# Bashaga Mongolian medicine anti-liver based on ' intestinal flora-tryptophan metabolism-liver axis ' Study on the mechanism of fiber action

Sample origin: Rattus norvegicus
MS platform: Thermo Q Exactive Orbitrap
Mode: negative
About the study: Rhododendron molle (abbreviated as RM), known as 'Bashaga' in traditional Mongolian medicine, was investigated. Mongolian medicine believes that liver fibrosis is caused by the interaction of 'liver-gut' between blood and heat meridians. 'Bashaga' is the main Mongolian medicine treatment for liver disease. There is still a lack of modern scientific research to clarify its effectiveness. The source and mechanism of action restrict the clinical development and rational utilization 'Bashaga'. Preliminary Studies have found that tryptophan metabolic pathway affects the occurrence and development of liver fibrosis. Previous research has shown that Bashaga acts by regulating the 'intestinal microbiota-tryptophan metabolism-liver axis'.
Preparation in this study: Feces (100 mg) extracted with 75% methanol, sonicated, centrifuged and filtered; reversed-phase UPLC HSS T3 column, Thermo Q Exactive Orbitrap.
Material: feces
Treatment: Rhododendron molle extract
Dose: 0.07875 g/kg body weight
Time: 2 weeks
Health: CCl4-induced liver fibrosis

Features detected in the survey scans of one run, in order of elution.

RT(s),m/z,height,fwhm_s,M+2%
338,477.3218,5.4e5,21,-
341,437.2905,1.0e8,11,5
341,359.1896,1.8e7,8,3
341,315.2539,7.9e6,11,-
341,537.2153,3.0e6,13,11
341,883.5015,2.0e6,8,21
341,381.1717,9.1e5,11,-
341,498.3183,7.5e5,8,51
341,453.2624,7.5e5,11,-
341,721.4290,6.4e5,21,-
341,165.0182,6.2e5,11,-
343,257.1755,2.0e6,6,-
343,393.1950,7.4e5,11,-
343,476.2630,7.1e5,15,-
345,593.3342,9.4e5,13,-
345,327.2174,5.5e5,11,-
347,486.3181,1.9e6,13,-
347,143.8639,1.2e6,17,-
347,593.1299,6.9e5,11,-
347,469.3286,6.3e5,9,-
349,595.3497,3.8e7,9,8
349,537.2888,4.8e6,13,-
349,658.3452,2.7e6,9,8
349,617.3313,2.1e6,9,-
349,631.3264,8.4e5,9,-
349,781.5615,8.2e5,9,-
351,471.3112,8.1e6,15,-
351,162.8380,1.9e6,56,-
351,497.2939,7.6e5,11,-
351,199.8489,6.3e5,90,-
353,349.2148,1.0e6,9,-
356,407.2800,2.0e6,11,-
356,617.3686,5.5e5,9,-
358,499.3063,1.5e7,8,5
358,160.8409,1.9e6,56,-
358,309.1705,7.9e5,8,-
358,889.5824,5.6e5,6,-
358,489.3586,5.6e5,13,-
360,435.2749,5.0e7,8,4
360,389.2695,2.7e7,8,-
